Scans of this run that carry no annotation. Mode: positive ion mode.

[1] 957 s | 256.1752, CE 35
<peaks>
{239.113, 100}
</peaks>

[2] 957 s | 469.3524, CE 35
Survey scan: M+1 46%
<peaks>
{303.162, 30},
{307.950, 79},
{391.480, 12},
{405.186, 23},
{420.158, 12},
{422.926, 24},
{446.687, 23},
{450.445, 12},
{451.215, 100},
{456.870, 14}
</peaks>

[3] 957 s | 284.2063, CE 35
<peaks>
{239.100, 100}
</peaks>

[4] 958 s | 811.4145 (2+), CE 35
<peaks>
{665.992, 10},
{679.823, 24},
{680.526, 35},
{722.573, 11},
{736.627, 100},
{737.461, 18},
{787.907, 12},
{788.587, 15},
{1164.557, 16},
{1165.590, 12}
</peaks>

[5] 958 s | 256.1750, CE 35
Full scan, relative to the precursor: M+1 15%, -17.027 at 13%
<peaks>
{239.088, 100}
</peaks>

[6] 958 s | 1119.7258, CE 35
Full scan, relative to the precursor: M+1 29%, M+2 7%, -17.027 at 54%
<peaks>
{420.346, 69},
{763.376, 44},
{783.837, 100},
{1087.068, 87},
{1096.818, 73}
</peaks>

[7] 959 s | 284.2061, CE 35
<peaks>
{239.127, 100}
</peaks>

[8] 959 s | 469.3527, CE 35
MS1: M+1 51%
<peaks>
{187.198, 36},
{250.883, 32},
{308.104, 97},
{323.194, 30},
{359.887, 37},
{409.324, 41},
{423.086, 39},
{428.067, 33},
{440.789, 100},
{451.279, 69}
</peaks>

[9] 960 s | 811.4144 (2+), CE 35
<peaks>
{666.272, 13},
{680.133, 41},
{680.984, 15},
{722.695, 9},
{736.641, 100},
{737.527, 26},
{788.308, 11},
{1164.493, 14},
{1165.593, 15},
{1222.634, 6}
</peaks>

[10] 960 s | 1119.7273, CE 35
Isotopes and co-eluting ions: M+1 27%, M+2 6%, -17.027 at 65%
<peaks>
{841.637, 100},
{921.071, 20},
{962.802, 55},
{991.735, 65},
{1089.709, 36}
</peaks>

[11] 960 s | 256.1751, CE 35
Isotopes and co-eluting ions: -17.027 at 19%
<peaks>
{239.242, 100}
</peaks>

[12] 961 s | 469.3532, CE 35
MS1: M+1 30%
<peaks>
{308.060, 79},
{340.766, 83},
{372.212, 92},
{388.354, 49},
{404.003, 82},
{414.204, 100},
{442.441, 74},
{447.327, 72},
{451.024, 94},
{452.196, 40}
</peaks>

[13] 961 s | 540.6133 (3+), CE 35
<peaks>
{177.108, 10},
{297.012, 8},
{310.027, 20},
{320.969, 13},
{411.267, 24},
{440.376, 12},
{447.294, 10},
{489.211, 11},
{567.648, 16},
{736.599, 100}
</peaks>

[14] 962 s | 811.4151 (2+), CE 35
<peaks>
{665.912, 8},
{679.854, 24},
{680.495, 32},
{736.573, 100},
{737.440, 17},
{787.833, 7},
{788.522, 13},
{793.084, 7},
{1164.534, 13},
{1165.541, 8}
</peaks>

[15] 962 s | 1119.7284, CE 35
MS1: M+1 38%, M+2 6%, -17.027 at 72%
<peaks>
{648.321, 71},
{672.000, 100},
{792.118, 31},
{895.241, 53}
</peaks>

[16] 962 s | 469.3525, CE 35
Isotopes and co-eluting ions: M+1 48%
<peaks>
{311.355, 28},
{355.165, 38},
{382.675, 51},
{391.153, 26},
{405.025, 100},
{412.359, 38},
{423.201, 25},
{426.282, 27},
{447.196, 25},
{451.151, 89}
</peaks>

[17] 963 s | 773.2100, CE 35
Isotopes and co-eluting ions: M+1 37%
<peaks>
{287.077, 62},
{449.049, 95},
{529.236, 31},
{560.294, 14},
{610.907, 100},
{621.434, 43},
{623.931, 14},
{633.734, 18},
{714.452, 13},
{755.017, 20}
</peaks>

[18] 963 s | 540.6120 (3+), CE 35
<peaks>
{378.133, 69},
{379.113, 37},
{444.787, 100},
{472.210, 54},
{505.601, 44},
{522.115, 48},
{523.053, 53},
{531.735, 66},
{668.808, 79},
{784.323, 38}
</peaks>

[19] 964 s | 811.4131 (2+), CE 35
<peaks>
{680.132, 43},
{681.043, 10},
{722.623, 14},
{736.625, 100},
{737.413, 19},
{788.156, 17},
{1065.545, 6},
{1164.459, 13},
{1165.515, 12},
{1222.623, 7}
</peaks>

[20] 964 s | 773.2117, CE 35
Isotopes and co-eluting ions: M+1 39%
<peaks>
{287.103, 46},
{448.415, 8},
{449.167, 67},
{565.402, 8},
{594.663, 9},
{610.926, 100},
{696.975, 7},
{699.171, 9},
{717.425, 10},
{755.055, 8}
</peaks>

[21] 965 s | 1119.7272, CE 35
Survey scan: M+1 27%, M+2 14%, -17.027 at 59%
<peaks>
{563.899, 29},
{916.976, 41},
{920.708, 46},
{957.692, 23},
{1053.401, 100},
{1055.113, 45},
{1061.273, 49},
{1102.011, 13}
</peaks>

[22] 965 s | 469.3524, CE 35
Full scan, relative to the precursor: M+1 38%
<peaks>
{324.943, 29},
{363.164, 23},
{388.009, 22},
{405.900, 22},
{421.299, 49},
{438.527, 25},
{448.188, 63},
{451.188, 100},
{454.393, 69},
{457.132, 22}
</peaks>

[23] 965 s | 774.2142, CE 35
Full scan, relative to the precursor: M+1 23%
<peaks>
{287.978, 22},
{450.126, 100},
{564.426, 20},
{611.061, 26},
{612.055, 60},
{674.501, 23},
{727.933, 26},
{728.660, 20},
{755.016, 26},
{756.335, 13}
</peaks>

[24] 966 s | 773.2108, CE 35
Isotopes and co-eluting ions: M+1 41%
<peaks>
{287.137, 30},
{329.158, 7},
{431.242, 6},
{449.085, 100},
{473.281, 6},
{492.149, 8},
{593.251, 4},
{610.956, 42},
{715.957, 5},
{763.243, 10}
</peaks>

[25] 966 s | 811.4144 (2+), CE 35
<peaks>
{666.034, 13},
{680.063, 47},
{681.043, 8},
{722.685, 12},
{736.583, 100},
{737.461, 17},
{788.167, 18},
{1065.511, 6},
{1164.546, 15},
{1165.510, 11}
</peaks>

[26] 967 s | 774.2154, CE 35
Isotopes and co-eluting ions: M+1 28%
<peaks>
{450.140, 75},
{516.202, 31},
{534.971, 35},
{536.334, 25},
{546.196, 42},
{580.051, 34},
{612.017, 100},
{635.248, 30},
{683.820, 41},
{730.117, 40}
</peaks>

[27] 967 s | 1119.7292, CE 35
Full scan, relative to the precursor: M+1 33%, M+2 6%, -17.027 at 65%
<peaks>
{843.775, 24},
{850.144, 33},
{1091.458, 55},
{1109.907, 100}
</peaks>

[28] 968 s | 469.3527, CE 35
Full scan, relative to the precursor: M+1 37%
<peaks>
{307.219, 45},
{323.101, 57},
{349.104, 37},
{362.979, 100},
{373.185, 37},
{388.329, 77},
{412.229, 35},
{445.863, 46},
{451.016, 81},
{459.725, 45}
</peaks>

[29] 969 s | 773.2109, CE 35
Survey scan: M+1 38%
<peaks>
{281.304, 15},
{287.201, 44},
{370.452, 15},
{449.045, 91},
{529.255, 12},
{540.135, 14},
{558.130, 17},
{577.405, 11},
{610.837, 100},
{661.153, 11}
</peaks>

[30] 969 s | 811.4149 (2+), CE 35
<peaks>
{666.142, 13},
{680.057, 46},
{680.954, 12},
{722.673, 14},
{736.621, 100},
{737.476, 21},
{787.765, 9},
{788.551, 14},
{1164.495, 13},
{1165.556, 12}
</peaks>

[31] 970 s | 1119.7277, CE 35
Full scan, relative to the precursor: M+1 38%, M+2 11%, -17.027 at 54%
<peaks>
{724.453, 29},
{843.449, 23},
{911.424, 61},
{914.372, 23},
{993.817, 15},
{1054.644, 45},
{1057.742, 100}
</peaks>

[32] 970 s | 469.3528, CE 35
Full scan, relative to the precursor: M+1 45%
<peaks>
{277.089, 49},
{278.260, 35},
{323.045, 35},
{338.118, 44},
{349.219, 97},
{422.857, 61},
{424.796, 38},
{437.789, 100},
{449.722, 43},
{451.178, 73}
</peaks>

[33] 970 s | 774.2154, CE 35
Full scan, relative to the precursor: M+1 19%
<peaks>
{287.234, 100},
{397.309, 27},
{566.392, 55},
{612.052, 43},
{617.893, 42},
{663.165, 76},
{674.451, 91},
{733.451, 22},
{745.680, 38},
{750.528, 31}
</peaks>

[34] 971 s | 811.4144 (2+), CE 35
<peaks>
{666.124, 13},
{679.753, 22},
{680.444, 37},
{722.722, 15},
{736.639, 100},
{737.443, 22},
{788.460, 17},
{793.689, 9},
{1164.505, 13},
{1165.578, 12}
</peaks>

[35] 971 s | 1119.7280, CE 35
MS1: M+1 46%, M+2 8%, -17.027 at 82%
<peaks>
{324.373, 31},
{1021.913, 41},
{1032.924, 58},
{1087.185, 100},
{1101.225, 97}
</peaks>

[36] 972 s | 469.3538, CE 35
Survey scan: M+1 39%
<peaks>
{323.019, 32},
{348.990, 39},
{371.087, 21},
{412.128, 23},
{417.214, 23},
{423.121, 49},
{429.350, 26},
{451.054, 100},
{451.954, 41},
{460.340, 57}
</peaks>

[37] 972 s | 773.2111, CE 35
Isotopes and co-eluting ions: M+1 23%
<peaks>
{287.097, 100},
{308.279, 36},
{329.157, 37},
{409.387, 55},
{449.329, 63},
{529.005, 85},
{610.978, 100},
{723.504, 39},
{726.887, 81},
{754.773, 49}
</peaks>

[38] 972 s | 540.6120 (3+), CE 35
<peaks>
{276.938, 31},
{316.519, 46},
{378.075, 100},
{379.066, 45},
{383.147, 31},
{423.232, 25},
{491.378, 36},
{522.147, 64},
{736.306, 48},
{810.607, 24}
</peaks>

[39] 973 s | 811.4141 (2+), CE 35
<peaks>
{666.327, 16},
{680.228, 48},
{680.913, 20},
{722.884, 18},
{736.751, 100},
{737.451, 33},
{788.337, 19},
{1066.512, 10},
{1164.563, 11},
{1165.494, 17}
</peaks>

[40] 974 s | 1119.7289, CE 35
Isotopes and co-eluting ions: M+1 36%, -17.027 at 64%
<peaks>
{350.907, 76},
{613.151, 100},
{763.719, 86},
{764.419, 39},
{956.303, 70},
{1091.779, 30},
{1092.707, 20},
{1101.882, 32}
</peaks>

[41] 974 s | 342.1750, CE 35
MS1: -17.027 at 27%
<peaks>
{163.024, 98},
{274.057, 18},
{323.719, 8},
{324.679, 100}
</peaks>

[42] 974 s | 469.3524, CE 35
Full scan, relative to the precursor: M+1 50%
<peaks>
{350.229, 31},
{355.822, 58},
{364.963, 29},
{389.755, 42},
{398.357, 37},
{410.785, 52},
{433.354, 32},
{448.296, 58},
{451.265, 100},
{460.011, 34}
</peaks>

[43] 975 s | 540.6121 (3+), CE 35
<peaks>
{310.330, 15},
{360.218, 11},
{378.179, 100},
{424.981, 10},
{479.937, 14},
{482.885, 26},
{491.799, 8},
{497.437, 16},
{522.499, 28},
{736.599, 34}
</peaks>

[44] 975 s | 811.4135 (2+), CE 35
<peaks>
{666.152, 15},
{680.113, 53},
{681.069, 13},
{723.042, 13},
{736.588, 100},
{737.455, 29},
{787.858, 11},
{788.650, 16},
{1164.568, 15},
{1165.590, 14}
</peaks>

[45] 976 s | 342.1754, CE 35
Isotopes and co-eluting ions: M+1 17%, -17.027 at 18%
<peaks>
{163.105, 93},
{274.107, 17},
{324.021, 33},
{324.761, 100}
</peaks>

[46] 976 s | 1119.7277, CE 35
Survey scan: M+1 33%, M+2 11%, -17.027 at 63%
<peaks>
{796.435, 49},
{1055.688, 100}
</peaks>

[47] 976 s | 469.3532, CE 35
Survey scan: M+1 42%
<peaks>
{307.218, 34},
{325.202, 21},
{345.228, 20},
{386.957, 20},
{389.666, 32},
{428.054, 44},
{451.120, 100},
{452.252, 36},
{457.017, 39},
{459.887, 45}
</peaks>

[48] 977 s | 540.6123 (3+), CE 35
<peaks>
{255.688, 17},
{332.454, 18},
{378.204, 66},
{379.100, 27},
{396.981, 15},
{495.065, 15},
{497.750, 30},
{498.473, 17},
{509.551, 20},
{736.487, 100}
</peaks>

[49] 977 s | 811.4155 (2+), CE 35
<peaks>
{665.945, 9},
{666.574, 12},
{680.202, 65},
{681.018, 16},
{722.803, 11},
{736.762, 100},
{737.529, 38},
{788.557, 19},
{1165.562, 16},
{1222.635, 9}
</peaks>

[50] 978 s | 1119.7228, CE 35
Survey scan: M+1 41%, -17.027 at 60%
<peaks>
{967.818, 78},
{982.638, 100}
</peaks>

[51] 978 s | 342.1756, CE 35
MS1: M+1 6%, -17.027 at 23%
<peaks>
{117.094, 35},
{162.932, 100},
{274.050, 30},
{323.362, 6}
</peaks>

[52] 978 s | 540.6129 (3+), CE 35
<peaks>
{332.868, 25},
{378.231, 86},
{396.484, 19},
{408.952, 20},
{435.187, 18},
{456.521, 20},
{678.621, 28},
{679.726, 27},
{736.271, 100},
{807.209, 26}
</peaks>

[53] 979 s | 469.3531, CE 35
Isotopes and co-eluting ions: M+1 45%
<peaks>
{240.303, 33},
{249.196, 69},
{364.859, 33},
{377.034, 33},
{422.727, 42},
{449.415, 39},
{451.302, 100},
{451.974, 62},
{459.879, 84},
{460.825, 46}
</peaks>

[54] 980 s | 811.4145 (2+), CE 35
<peaks>
{666.102, 10},
{680.050, 41},
{681.017, 10},
{722.653, 11},
{736.628, 100},
{737.596, 16},
{788.174, 15},
{1065.546, 8},
{1164.527, 15},
{1165.603, 11}
</peaks>

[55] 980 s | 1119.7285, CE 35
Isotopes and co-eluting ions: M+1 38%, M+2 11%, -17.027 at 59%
<peaks>
{722.455, 40},
{771.383, 14},
{945.461, 100},
{1055.490, 44}
</peaks>

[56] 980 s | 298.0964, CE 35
<peaks>
{136.079, 100},
{163.021, 6},
{253.048, 5}
</peaks>

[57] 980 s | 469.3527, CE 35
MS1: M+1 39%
<peaks>
{193.999, 26},
{322.396, 45},
{381.120, 30},
{396.159, 26},
{403.925, 70},
{405.144, 30},
{407.044, 37},
{449.426, 41},
{451.414, 100},
{452.243, 40}
</peaks>

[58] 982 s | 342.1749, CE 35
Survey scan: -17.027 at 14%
<peaks>
{117.083, 16},
{162.960, 38},
{274.061, 100},
{279.265, 4},
{296.974, 8},
{324.051, 50},
{324.801, 46}
</peaks>

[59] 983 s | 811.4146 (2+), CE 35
<peaks>
{666.460, 8},
{680.105, 44},
{680.997, 11},
{722.664, 12},
{736.623, 100},
{737.386, 18},
{788.205, 16},
{793.377, 8},
{1164.563, 13},
{1165.501, 13}
</peaks>

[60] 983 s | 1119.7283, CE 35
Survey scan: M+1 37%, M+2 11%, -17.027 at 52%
<peaks>
{488.105, 84},
{927.034, 100},
{1022.523, 78},
{1033.345, 31},
{1062.412, 44}
</peaks>

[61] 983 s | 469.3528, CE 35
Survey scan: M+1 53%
<peaks>
{194.070, 38},
{307.053, 53},
{308.272, 34},
{324.178, 54},
{340.314, 56},
{378.838, 44},
{410.231, 45},
{433.182, 35},
{450.938, 100},
{452.221, 35}
</peaks>

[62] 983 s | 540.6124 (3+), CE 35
<peaks>
{221.178, 8},
{390.700, 17},
{417.063, 19},
{425.964, 8},
{429.581, 38},
{435.242, 17},
{512.796, 9},
{680.165, 45},
{712.838, 8},
{736.351, 100}
</peaks>

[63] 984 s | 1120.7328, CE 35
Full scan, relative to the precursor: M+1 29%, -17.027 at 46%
<peaks>
{666.951, 46},
{716.554, 37},
{767.223, 60},
{768.296, 33},
{879.213, 43},
{889.799, 45},
{948.499, 48},
{964.674, 36},
{1010.429, 71},
{1093.580, 100}
</peaks>

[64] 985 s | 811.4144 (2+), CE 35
<peaks>
{666.189, 19},
{680.259, 70},
{723.085, 16},
{736.483, 55},
{737.138, 100},
{788.582, 25},
{1066.565, 8},
{1164.701, 16},
{1165.607, 19},
{1222.578, 8}
</peaks>

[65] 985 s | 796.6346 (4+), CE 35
<peaks>
{619.288, 44},
{690.443, 57},
{719.210, 57},
{759.939, 36},
{768.322, 100},
{774.497, 71},
{777.325, 51},
{864.360, 65},
{899.085, 47},
{993.413, 33}
</peaks>

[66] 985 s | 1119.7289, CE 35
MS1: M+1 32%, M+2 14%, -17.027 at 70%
<peaks>
{468.971, 17},
{555.175, 7},
{585.310, 19},
{634.296, 34},
{765.080, 7},
{1051.052, 41},
{1058.018, 41},
{1059.005, 50},
{1097.015, 19},
{1100.976, 100}
</peaks>

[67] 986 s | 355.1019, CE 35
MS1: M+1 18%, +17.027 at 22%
<peaks>
{163.077, 100}
</peaks>

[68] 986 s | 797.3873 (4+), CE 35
<peaks>
{619.264, 40},
{690.350, 42},
{719.136, 37},
{758.021, 35},
{768.547, 100},
{774.288, 34},
{777.374, 51},
{825.695, 38},
{864.367, 64},
{899.142, 34}
</peaks>

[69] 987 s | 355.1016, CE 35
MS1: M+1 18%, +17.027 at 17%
<peaks>
{163.026, 100}
</peaks>

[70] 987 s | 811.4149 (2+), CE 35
<peaks>
{666.119, 14},
{679.819, 24},
{680.551, 33},
{722.631, 14},
{736.581, 100},
{737.438, 19},
{788.181, 18},
{1164.520, 16},
{1165.572, 10},
{1221.523, 7}
</peaks>

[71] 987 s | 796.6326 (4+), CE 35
<peaks>
{490.275, 40},
{619.472, 48},
{690.344, 51},
{719.252, 63},
{759.817, 46},
{768.505, 100},
{774.264, 49},
{777.388, 69},
{864.441, 68},
{899.047, 38}
</peaks>

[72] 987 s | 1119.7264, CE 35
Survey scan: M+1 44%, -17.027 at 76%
<peaks>
{411.402, 6},
{429.340, 6},
{573.294, 55},
{710.282, 40},
{729.221, 41},
{763.748, 48},
{764.913, 100},
{828.932, 63},
{920.147, 22},
{1087.076, 9}
</peaks>

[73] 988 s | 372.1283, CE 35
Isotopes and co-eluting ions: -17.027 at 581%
<peaks>
{163.213, 25},
{177.178, 19},
{258.804, 12},
{285.126, 18},
{298.803, 40},
{326.268, 26},
{327.185, 13},
{328.030, 20},
{354.186, 100},
{354.908, 63}
</peaks>

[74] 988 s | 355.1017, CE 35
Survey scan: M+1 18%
<peaks>
{163.052, 100}
</peaks>

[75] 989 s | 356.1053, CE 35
<peaks>
{146.157, 5},
{163.077, 91},
{164.061, 100},
{337.905, 5}
</peaks>

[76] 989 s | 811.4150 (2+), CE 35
<peaks>
{666.169, 13},
{679.925, 28},
{680.582, 41},
{722.729, 13},
{736.291, 27},
{737.011, 100},
{788.400, 22},
{793.805, 11},
{1164.539, 10},
{1165.527, 14}
</peaks>

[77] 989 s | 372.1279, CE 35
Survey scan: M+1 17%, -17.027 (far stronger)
<peaks>
{128.945, 41},
{136.093, 30},
{241.140, 28},
{256.160, 22},
{265.013, 26},
{307.986, 23},
{344.256, 29},
{354.231, 100},
{355.250, 32},
{356.185, 39}
</peaks>

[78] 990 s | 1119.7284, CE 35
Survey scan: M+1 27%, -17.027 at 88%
<peaks>
{345.972, 12},
{382.912, 15},
{391.234, 15},
{411.069, 100},
{572.818, 45},
{746.739, 39},
{764.957, 69},
{831.590, 12},
{878.445, 31},
{962.366, 18}
</peaks>

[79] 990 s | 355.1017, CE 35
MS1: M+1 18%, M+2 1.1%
<peaks>
{163.078, 100}
</peaks>

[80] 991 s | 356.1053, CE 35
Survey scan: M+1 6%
<peaks>
{163.081, 100},
{164.120, 74}
</peaks>

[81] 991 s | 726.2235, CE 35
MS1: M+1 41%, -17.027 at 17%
<peaks>
{225.216, 14},
{292.247, 29},
{386.253, 23},
{434.074, 12},
{488.899, 21},
{491.589, 37},
{497.013, 21},
{564.079, 100},
{592.908, 13},
{597.321, 20}
</peaks>

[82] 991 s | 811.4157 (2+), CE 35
<peaks>
{666.192, 17},
{680.155, 65},
{681.023, 22},
{722.737, 20},
{736.454, 71},
{737.082, 100},
{788.266, 25},
{1164.518, 18},
{1165.517, 22},
{1222.503, 10}
</peaks>

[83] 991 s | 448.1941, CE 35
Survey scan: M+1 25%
<peaks>
{259.205, 100},
{277.193, 10},
{284.130, 51},
{301.152, 63},
{302.188, 9},
{319.156, 31},
{388.220, 11},
{406.187, 46},
{430.219, 54},
{431.257, 12}
</peaks>

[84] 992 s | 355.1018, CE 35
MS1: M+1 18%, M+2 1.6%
<peaks>
{163.053, 100}
</peaks>

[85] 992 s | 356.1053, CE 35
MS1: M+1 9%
<peaks>
{146.040, 5},
{163.079, 83},
{164.067, 100}
</peaks>

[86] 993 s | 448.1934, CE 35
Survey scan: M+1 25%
<peaks>
{259.124, 100},
{277.243, 11},
{284.255, 48},
{301.154, 74},
{302.141, 7},
{319.113, 31},
{388.218, 7},
{406.292, 48},
{430.228, 48},
{431.253, 13}
</peaks>

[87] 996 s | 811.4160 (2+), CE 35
<peaks>
{680.095, 50},
{680.940, 11},
{722.694, 13},
{727.931, 8},
{736.644, 100},
{737.458, 21},
{788.187, 17},
{793.316, 10},
{1164.523, 16},
{1165.559, 12}
</peaks>

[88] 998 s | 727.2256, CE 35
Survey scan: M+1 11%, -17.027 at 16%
<peaks>
{303.212, 35},
{391.049, 50},
{394.325, 31},
{494.754, 26},
{598.183, 34},
{612.719, 40},
{615.595, 24},
{645.340, 100},
{691.233, 29},
{708.743, 32}
</peaks>

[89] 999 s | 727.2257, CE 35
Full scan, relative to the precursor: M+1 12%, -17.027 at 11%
<peaks>
{449.481, 100},
{453.371, 49},
{534.814, 47},
{563.982, 26},
{579.920, 28},
{620.201, 35},
{675.776, 61},
{684.628, 37},
{709.413, 50},
{710.279, 29}
</peaks>

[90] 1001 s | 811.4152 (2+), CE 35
<peaks>
{666.090, 19},
{679.800, 40},
{680.477, 41},
{722.710, 20},
{736.319, 80},
{737.047, 100},
{788.180, 29},
{793.181, 11},
{1164.529, 25},
{1165.550, 15}
</peaks>

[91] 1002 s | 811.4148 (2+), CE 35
<peaks>
{666.513, 8},
{679.787, 24},
{680.435, 38},
{723.064, 10},
{736.607, 100},
{737.534, 22},
{788.113, 16},
{793.245, 8},
{1164.579, 13},
{1165.589, 12}
</peaks>

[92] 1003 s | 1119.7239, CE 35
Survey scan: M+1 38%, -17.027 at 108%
<peaks>
{390.926, 34},
{747.036, 41},
{763.937, 32},
{765.019, 74},
{896.173, 72},
{910.518, 29},
{1054.977, 15},
{1086.936, 100}
</peaks>

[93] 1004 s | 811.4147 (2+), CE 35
<peaks>
{666.129, 13},
{679.793, 26},
{680.520, 28},
{722.712, 11},
{736.578, 100},
{737.434, 17},
{788.128, 17},
{793.542, 8},
{1164.507, 16},
{1165.535, 10}
</peaks>

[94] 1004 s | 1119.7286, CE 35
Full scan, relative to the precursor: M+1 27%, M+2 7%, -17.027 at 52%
<peaks>
{485.375, 13},
{655.163, 42},
{765.124, 25},
{828.597, 17},
{957.852, 47},
{1057.686, 15},
{1087.542, 100}
</peaks>

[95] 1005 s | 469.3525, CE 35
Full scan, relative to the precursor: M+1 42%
<peaks>
{320.267, 23},
{338.149, 39},
{356.133, 33},
{375.933, 25},
{378.991, 48},
{423.310, 19},
{433.204, 53},
{437.692, 44},
{447.962, 26},
{451.163, 100}
</peaks>

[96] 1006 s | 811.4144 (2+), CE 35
<peaks>
{666.254, 14},
{680.160, 50},
{681.038, 17},
{722.975, 17},
{736.741, 100},
{737.483, 28},
{788.594, 18},
{793.659, 13},
{1165.567, 17},
{1222.570, 9}
</peaks>

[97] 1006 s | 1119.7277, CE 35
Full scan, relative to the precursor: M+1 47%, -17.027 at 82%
<peaks>
{509.176, 41},
{672.062, 22},
{729.152, 38},
{764.968, 58},
{795.186, 80},
{812.038, 20},
{948.174, 42},
{956.958, 100},
{1055.112, 22}
</peaks>

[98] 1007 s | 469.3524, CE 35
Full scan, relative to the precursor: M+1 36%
<peaks>
{225.083, 11},
{338.210, 25},
{339.972, 17},
{356.088, 13},
{363.067, 18},
{364.046, 13},
{441.120, 26},
{451.093, 100},
{459.760, 13},
{460.739, 39}
</peaks>

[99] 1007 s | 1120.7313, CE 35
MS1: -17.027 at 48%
<peaks>
{510.281, 24},
{777.924, 14},
{795.632, 19},
{877.651, 28},
{879.422, 17},
{921.132, 15},
{957.067, 16},
{964.570, 51},
{989.970, 100},
{1010.742, 29}
</peaks>

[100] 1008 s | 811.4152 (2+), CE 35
<peaks>
{666.119, 12},
{680.130, 57},
{680.893, 10},
{723.100, 10},
{736.649, 100},
{737.583, 22},
{788.254, 17},
{788.914, 8},
{1164.561, 14},
{1165.510, 17}
</peaks>

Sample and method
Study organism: Brassica oleracea var. capitata
Instrument: LTQ-FT (Thermo Fisher Scientific)
Sample: organism: Brassica oleracea var. capitata; tissue: leaf; cultivar: Kinkei201gou
Dataset: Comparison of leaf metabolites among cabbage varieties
